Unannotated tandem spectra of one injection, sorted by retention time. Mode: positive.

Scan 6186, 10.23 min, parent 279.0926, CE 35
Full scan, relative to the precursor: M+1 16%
-----
(82.9445 66%)
(111.8453 60%)
(155.1172 65%)
(166.8946 67%)
(195.0399 72%)
(202.0257 67%)
(251.1108 100%)
-----

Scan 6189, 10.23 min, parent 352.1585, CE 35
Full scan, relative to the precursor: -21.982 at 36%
-----
(61.9484 8%)
(168.0797 9%)
(203.9747 8%)
(243.0160 9%)
(250.9658 9%)
(265.1267 18%)
(321.2621 8%)
(322.1461 11%)
(339.9677 8%)
(352.1586 100%)
-----

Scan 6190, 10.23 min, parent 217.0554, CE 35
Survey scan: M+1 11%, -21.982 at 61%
-----
(80.9474 51%)
(86.9310 17%)
(111.0437 22%)
(125.1678 17%)
(149.9233 19%)
(217.0553 100%)
-----

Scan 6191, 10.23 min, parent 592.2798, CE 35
-----
(89.0590 4%)
(133.0848 3%)
(148.0386 3%)
(159.8279 3%)
(167.1928 3%)
(171.1780 3%)
(201.2391 3%)
(386.0394 3%)
(464.2960 3%)
(490.2389 4%)
(501.2266 3%)
(533.6089 3%)
(566.4895 3%)
(592.2794 100%)
-----

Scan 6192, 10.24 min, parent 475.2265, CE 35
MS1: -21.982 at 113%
-----
(139.0370 8%)
(202.8734 7%)
(277.9975 7%)
(332.7658 8%)
(356.8844 7%)
(376.1596 12%)
(475.2265 100%)
-----

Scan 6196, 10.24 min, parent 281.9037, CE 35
-----
(60.4272 15%)
(65.2687 12%)
(78.5102 11%)
(90.9760 17%)
(97.4988 12%)
(100.0254 15%)
(115.5600 13%)
(128.3329 13%)
(173.4618 100%)
(233.7017 11%)
-----

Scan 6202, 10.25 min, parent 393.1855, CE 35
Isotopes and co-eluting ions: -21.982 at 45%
-----
(90.0671 8%)
(101.0437 9%)
(268.7847 9%)
(283.7953 11%)
(357.8886 8%)
(374.8423 8%)
(393.1849 100%)
-----

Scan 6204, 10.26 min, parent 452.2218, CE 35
-----
(89.0593 22%)
(136.0852 7%)
(145.1214 14%)
(155.0695 23%)
(163.1322 13%)
(317.1957 23%)
(359.3754 9%)
(452.2218 100%)
-----

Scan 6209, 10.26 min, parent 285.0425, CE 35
-----
(70.0648 27%)
(75.9123 19%)
(80.9473 22%)
(148.9029 18%)
(217.0551 100%)
(246.7494 19%)
-----

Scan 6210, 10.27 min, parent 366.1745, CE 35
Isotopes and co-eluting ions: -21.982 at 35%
-----
(81.3656 11%)
(84.2645 11%)
(108.2631 11%)
(147.3294 12%)
(147.3396 14%)
(147.3486 15%)
(147.3584 24%)
(147.3686 24%)
(147.3769 20%)
(147.3874 14%)
(173.4592 19%)
(286.2874 12%)
(337.5169 12%)
(366.1744 100%)
-----

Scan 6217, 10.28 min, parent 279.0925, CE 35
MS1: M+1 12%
-----
(82.9445 100%)
(114.9350 86%)
(124.0587 87%)
(136.0537 88%)
(138.9387 95%)
(160.1746 97%)
-----

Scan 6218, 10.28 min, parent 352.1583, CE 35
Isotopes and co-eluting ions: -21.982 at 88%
-----
(73.9186 20%)
(97.9390 21%)
(109.1234 23%)
(312.2542 23%)
(322.1483 20%)
(352.1584 100%)
-----

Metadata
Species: Homo sapiens
Instrument: Obitrap ID-X Tribrid
Sample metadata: method: HILIC, positive ESI, metabolomics; material: tibial bone; decomposition stage: Skeletonised; clinical group: deceased body donor; time: 790 days post-mortem
Dataset: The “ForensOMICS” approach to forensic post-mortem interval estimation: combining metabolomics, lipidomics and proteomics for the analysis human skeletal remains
